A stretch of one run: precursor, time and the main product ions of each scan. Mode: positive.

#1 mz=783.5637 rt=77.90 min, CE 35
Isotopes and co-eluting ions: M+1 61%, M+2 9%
- 604.256; 100
- 404.088; 90
- 651.660; 67
- 504.452; 52
- 766.126; 49
- 766.805; 49
- 753.741; 48
- 477.960; 45
- 519.913; 44
- 503.516; 43
- 748.029; 42
- 334.660; 39
- 493.573; 37
- 599.095; 29
- 266.104; 29
- 420.855; 28
- 642.490; 28
- 633.903; 27
- 670.570; 26
- 269.125; 24
- 768.237; 23
- 449.517; 23
- 735.409; 22
- 622.275; 21
- 586.104; 20
- 313.372; 19
- 341.975; 19
- 522.469; 18

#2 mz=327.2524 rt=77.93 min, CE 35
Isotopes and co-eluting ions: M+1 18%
- 309.237; 100
- 235.228; 26
- 217.169; 15
- 251.000; 11
- 249.252; 6
- 213.151; 5
- 227.098; 5
- 291.131; 5
- 298.298; 4

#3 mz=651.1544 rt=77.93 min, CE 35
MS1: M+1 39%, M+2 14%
- 271.064; 100
- 519.067; 63
- 565.098; 7
- 433.002; 5

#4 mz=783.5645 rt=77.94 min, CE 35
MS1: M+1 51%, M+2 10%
- 765.986; 100
- 672.937; 59
- 524.075; 37
- 363.245; 34
- 503.449; 32
- 504.374; 30
- 652.134; 28
- 710.347; 21
- 766.591; 18
- 739.824; 16
- 685.909; 16
- 723.331; 15
- 561.063; 15
- 498.363; 14
- 733.637; 13
- 400.226; 13
- 604.689; 13
- 308.992; 12
- 362.220; 11
- 313.130; 11
- 706.166; 10
- 608.524; 9
- 622.544; 9
- 357.046; 8
- 428.415; 7
- 741.577; 7
- 529.453; 7
- 522.555; 7

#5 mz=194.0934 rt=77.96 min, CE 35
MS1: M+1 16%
- 180.021; 100
- 163.987; 93
- 166.045; 59
- 133.990; 40
- 162.991; 38
- 162.083; 35
- 148.093; 34
- 165.096; 19
- 135.076; 16
- 145.076; 15
- 132.978; 14
- 179.130; 14
- 117.060; 11
- 131.984; 11
- 131.008; 10
- 147.007; 9
- 138.102; 7
- 178.035; 7
- 176.142; 5
- 103.063; 4

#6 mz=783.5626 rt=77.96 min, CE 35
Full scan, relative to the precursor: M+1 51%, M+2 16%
- 504.053; 100
- 766.289; 98
- 749.500; 59
- 521.288; 56
- 652.243; 54
- 717.921; 49
- 587.361; 42
- 746.111; 42
- 716.425; 41
- 622.500; 36
- 430.018; 35
- 359.299; 35
- 764.886; 35
- 730.472; 33
- 621.558; 29
- 520.008; 29
- 346.136; 27
- 506.981; 26
- 288.331; 25
- 592.053; 25
- 606.986; 24
- 563.415; 22
- 235.925; 20
- 457.766; 19
- 375.103; 19
- 726.653; 18
- 494.906; 17
- 454.890; 16

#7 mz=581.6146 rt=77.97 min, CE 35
- 563.289; 100
- 543.085; 62
- 554.344; 49
- 545.246; 46
- 564.322; 40
- 567.293; 30
- 507.342; 29
- 497.855; 17
- 407.204; 17
- 331.347; 15
- 551.913; 14
- 536.378; 13
- 523.150; 13
- 514.866; 12
- 538.330; 12
- 347.248; 12
- 353.225; 12
- 367.075; 12
- 373.062; 11
- 500.910; 11
- 521.410; 10
- 477.288; 9
- 286.969; 9
- 341.328; 9
- 293.174; 8
- 311.290; 8
- 463.370; 8
- 537.203; 8

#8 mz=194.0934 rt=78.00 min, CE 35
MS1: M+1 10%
- 180.029; 100
- 164.063; 91
- 166.024; 63
- 163.083; 45
- 133.981; 43
- 162.024; 33
- 147.959; 30
- 165.033; 19
- 179.182; 19
- 133.031; 17
- 134.995; 17
- 145.001; 14
- 132.040; 10
- 131.026; 10
- 116.996; 10
- 178.068; 9
- 147.026; 8
- 138.016; 6
- 176.041; 5
- 161.021; 5
- 152.015; 4

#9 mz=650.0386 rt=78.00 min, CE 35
- 271.119; 100
- 631.422; 100
- 604.400; 56
- 561.321; 45
- 341.332; 45
- 589.188; 44
- 271.999; 43
- 323.092; 40
- 412.268; 35
- 619.442; 34
- 465.006; 32
- 575.688; 31
- 605.623; 28
- 486.560; 28
- 603.522; 27
- 545.139; 27
- 487.444; 26
- 437.322; 25
- 353.302; 25
- 448.504; 22
- 520.733; 22
- 532.061; 21
- 516.335; 21
- 552.056; 20
- 632.619; 19
- 309.236; 18
- 519.116; 18
- 423.413; 17

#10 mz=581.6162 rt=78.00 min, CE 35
- 563.256; 100
- 564.292; 95
- 554.370; 89
- 523.181; 69
- 545.060; 61
- 451.318; 58
- 567.275; 57
- 287.259; 50
- 543.117; 44
- 521.264; 31
- 479.034; 29
- 397.064; 28
- 545.888; 27
- 320.063; 24
- 549.529; 24
- 421.245; 22
- 534.571; 21
- 339.038; 20
- 492.447; 19
- 417.176; 19
- 565.870; 19
- 369.073; 18
- 518.210; 18
- 469.335; 17
- 552.955; 17
- 546.531; 17
- 399.095; 17
- 453.125; 16

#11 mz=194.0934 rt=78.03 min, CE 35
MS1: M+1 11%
- 179.997; 100
- 164.074; 98
- 165.973; 59
- 163.002; 42
- 133.982; 39
- 148.043; 30
- 161.981; 30
- 165.046; 17
- 133.026; 16
- 134.965; 15
- 145.051; 14
- 116.924; 10
- 179.024; 10
- 131.956; 10
- 131.062; 8
- 178.097; 8
- 147.074; 7
- 138.064; 4

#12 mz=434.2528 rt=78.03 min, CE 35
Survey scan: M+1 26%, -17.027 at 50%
- 272.123; 100
- 416.195; 83
- 271.070; 32
- 398.470; 15
- 417.123; 12
- 141.159; 9
- 406.228; 9
- 432.461; 9
- 346.264; 8
- 388.667; 8
- 313.316; 8
- 196.993; 8
- 399.368; 6
- 326.801; 6
- 375.423; 5
- 341.054; 5
- 199.144; 5
- 381.094; 4
- 277.208; 4

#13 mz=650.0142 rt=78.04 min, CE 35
- 631.286; 100
- 271.154; 100
- 632.249; 60
- 602.962; 42
- 593.510; 41
- 605.172; 39
- 589.426; 33
- 435.487; 33
- 638.067; 26
- 516.187; 25
- 434.692; 25
- 459.557; 24
- 350.946; 20
- 320.242; 19
- 491.124; 19
- 604.203; 19
- 507.535; 18
- 615.438; 18
- 477.125; 16
- 341.365; 16
- 399.428; 16
- 561.379; 16
- 204.844; 15
- 345.335; 15
- 454.934; 15
- 464.732; 12
- 608.535; 12
- 617.500; 11

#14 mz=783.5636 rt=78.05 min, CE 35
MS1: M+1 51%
- 503.390; 100
- 521.224; 73
- 765.179; 60
- 651.184; 51
- 633.232; 35
- 519.180; 26
- 701.902; 25
- 744.598; 23
- 614.986; 22
- 746.860; 20
- 271.298; 16
- 412.460; 16
- 470.348; 16
- 389.255; 15
- 765.854; 13
- 639.024; 13
- 621.520; 13
- 523.433; 12
- 561.340; 12
- 441.334; 12
- 403.416; 11
- 428.952; 11
- 611.433; 11
- 722.685; 11
- 705.628; 9
- 752.129; 9
- 415.308; 8
- 555.203; 7

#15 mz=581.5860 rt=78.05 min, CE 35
- 563.193; 100
- 564.242; 81
- 567.275; 69
- 523.327; 59
- 287.156; 55
- 467.354; 42
- 543.091; 36
- 519.552; 35
- 544.901; 32
- 373.195; 25
- 511.476; 24
- 524.145; 22
- 451.764; 22
- 361.354; 21
- 386.765; 20
- 557.175; 20
- 497.493; 20
- 422.180; 20
- 423.755; 19
- 280.997; 19
- 449.336; 19
- 537.194; 18
- 549.162; 18
- 491.121; 17
- 247.277; 17
- 463.133; 16
- 450.043; 16
- 535.231; 16

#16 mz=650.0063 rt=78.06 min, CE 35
- 631.338; 100
- 271.016; 81
- 632.321; 57
- 435.354; 51
- 589.265; 44
- 608.519; 44
- 575.349; 42
- 381.416; 41
- 613.095; 34
- 585.313; 33
- 603.544; 33
- 531.237; 31
- 478.823; 31
- 487.413; 29
- 563.914; 27
- 515.790; 26
- 595.225; 26
- 313.388; 26
- 483.314; 25
- 567.682; 24
- 616.282; 24
- 578.198; 23
- 448.365; 22
- 399.436; 21
- 257.190; 21
- 519.121; 20
- 439.248; 20
- 497.456; 18

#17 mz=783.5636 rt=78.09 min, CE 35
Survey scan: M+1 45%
- 651.045; 100
- 518.870; 91
- 503.400; 84
- 521.387; 68
- 765.090; 55
- 633.145; 52
- 649.306; 37
- 713.564; 34
- 718.843; 28
- 392.110; 27
- 403.243; 24
- 636.083; 23
- 331.112; 20
- 565.086; 19
- 667.545; 18
- 765.850; 17
- 253.947; 16
- 483.537; 15
- 599.443; 15
- 644.783; 14
- 534.614; 14
- 242.252; 14
- 271.052; 14
- 621.286; 14
- 711.250; 13
- 377.191; 13
- 401.182; 13
- 453.373; 13

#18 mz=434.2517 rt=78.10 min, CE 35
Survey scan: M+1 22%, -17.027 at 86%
- 272.226; 100
- 415.762; 86
- 271.176; 70
- 372.238; 30
- 385.218; 27
- 419.201; 23
- 367.232; 20
- 377.101; 19
- 295.762; 17
- 123.060; 15
- 312.981; 14
- 343.895; 14
- 205.114; 11
- 266.286; 11
- 389.846; 10
- 300.306; 9
- 285.196; 9
- 262.270; 9
- 274.191; 9
- 161.142; 9
- 356.280; 8
- 289.347; 8
- 258.228; 7
- 397.396; 6
- 185.162; 6
- 253.764; 5
- 303.860; 5
- 234.816; 5

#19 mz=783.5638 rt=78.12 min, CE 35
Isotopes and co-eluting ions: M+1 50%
- 503.377; 100
- 651.183; 90
- 569.349; 74
- 765.005; 65
- 523.522; 47
- 765.767; 33
- 571.114; 32
- 701.791; 31
- 428.740; 27
- 391.305; 25
- 349.408; 22
- 402.987; 20
- 521.537; 20
- 683.400; 19
- 575.412; 19
- 640.377; 18
- 742.292; 18
- 603.718; 17
- 675.149; 16
- 748.297; 16
- 561.303; 16
- 599.328; 15
- 602.045; 15
- 322.301; 15
- 595.326; 14
- 371.346; 12
- 423.017; 12
- 717.385; 12

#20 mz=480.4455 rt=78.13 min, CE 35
- 339.310; 100
- 337.289; 36
- 462.149; 7

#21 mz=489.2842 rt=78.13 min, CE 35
- 325.275; 100
- 471.196; 31
- 233.156; 14
- 307.286; 12
- 289.235; 9
- 215.182; 8
- 251.113; 7
- 327.247; 6

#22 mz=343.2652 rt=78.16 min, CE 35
- 325.190; 100
- 314.380; 9

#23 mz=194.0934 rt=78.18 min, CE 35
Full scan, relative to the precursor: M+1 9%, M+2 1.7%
- 178.957; 100
- 163.064; 92
- 164.985; 63
- 132.984; 41
- 146.964; 34
- 162.016; 28
- 160.996; 25
- 134.014; 15
- 143.995; 14
- 116.083; 10
- 130.983; 7
- 129.973; 7
- 177.082; 7
- 132.013; 4
- 151.025; 4

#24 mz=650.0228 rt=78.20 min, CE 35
- 631.396; 100
- 271.186; 89
- 475.305; 60
- 361.156; 42
- 632.539; 30
- 589.292; 26
- 604.933; 25
- 593.278; 24
- 274.801; 23
- 516.136; 19
- 619.365; 19
- 591.390; 19
- 532.228; 18
- 459.342; 18
- 541.731; 17
- 277.227; 16
- 455.263; 15
- 531.113; 15
- 580.204; 15
- 549.365; 14
- 501.659; 14
- 547.725; 13
- 573.211; 12
- 588.335; 12
- 391.337; 11
- 603.097; 11
- 537.222; 10
- 566.633; 10

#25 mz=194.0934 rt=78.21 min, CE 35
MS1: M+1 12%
- 163.005; 100
- 178.994; 100
- 164.995; 67
- 133.037; 46
- 161.973; 34
- 147.065; 34
- 161.005; 28
- 143.950; 15
- 133.990; 15
- 116.095; 10
- 129.895; 7
- 177.038; 7
- 130.930; 7
- 131.964; 5
- 151.051; 4

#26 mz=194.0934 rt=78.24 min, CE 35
- 178.963; 100
- 163.047; 95
- 164.926; 70
- 132.970; 41
- 146.957; 32
- 162.015; 32
- 160.979; 26
- 143.986; 16
- 134.050; 15
- 115.985; 12
- 130.936; 8
- 129.914; 8
- 177.198; 6
- 131.984; 5

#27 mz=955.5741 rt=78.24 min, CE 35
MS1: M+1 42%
- 478.018; 100
- 337.335; 31
- 927.639; 9
- 919.483; 8
- 833.646; 6
- 793.371; 6
- 783.174; 5
- 909.826; 5
- 895.657; 4

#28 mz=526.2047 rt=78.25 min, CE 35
- 463.036; 100
- 508.355; 85
- 507.432; 55
- 357.241; 53
- 509.153; 52
- 511.550; 48
- 207.141; 37
- 251.254; 37
- 448.962; 35
- 498.331; 34
- 298.264; 34
- 409.483; 31
- 301.274; 25
- 331.319; 25
- 380.420; 22
- 386.829; 22
- 502.602; 22
- 362.269; 21
- 209.112; 21
- 335.149; 21
- 403.071; 21
- 423.420; 20
- 410.113; 20
- 468.298; 18
- 470.567; 15
- 249.855; 14
- 308.331; 14
- 161.064; 13

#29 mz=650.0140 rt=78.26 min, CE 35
- 631.212; 100
- 632.125; 45
- 270.951; 45
- 619.547; 44
- 501.324; 32
- 487.563; 31
- 589.350; 30
- 575.221; 30
- 503.151; 28
- 603.723; 27
- 626.758; 24
- 457.174; 23
- 615.649; 22
- 550.410; 21
- 549.093; 20
- 476.198; 18
- 557.127; 18
- 567.461; 16
- 590.331; 16
- 435.099; 15
- 517.288; 14
- 566.182; 14
- 513.062; 14
- 523.997; 13
- 525.498; 13
- 471.031; 13
- 531.026; 12
- 399.355; 11

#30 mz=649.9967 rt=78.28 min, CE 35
- 631.379; 100
- 271.102; 87
- 567.401; 38
- 587.856; 35
- 475.042; 27
- 631.990; 27
- 477.222; 27
- 568.271; 24
- 613.228; 22
- 591.211; 21
- 543.125; 20
- 632.805; 20
- 420.263; 20
- 272.084; 20
- 399.314; 19
- 511.688; 18
- 575.176; 18
- 503.652; 17
- 461.323; 17
- 453.345; 15
- 588.857; 15
- 478.465; 15
- 521.227; 15
- 423.072; 15
- 585.275; 13
- 561.421; 13
- 401.245; 12
- 487.342; 12

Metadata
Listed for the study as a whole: Petroselinum crispum, blank sample
Instrument: LTQ-FT (Thermo Fisher Scientific)
Sample: tissue: shoot; organism: Petroselinum crispum; cultivar: Paramount
Project: LC-MS analysis of parsley
Accession: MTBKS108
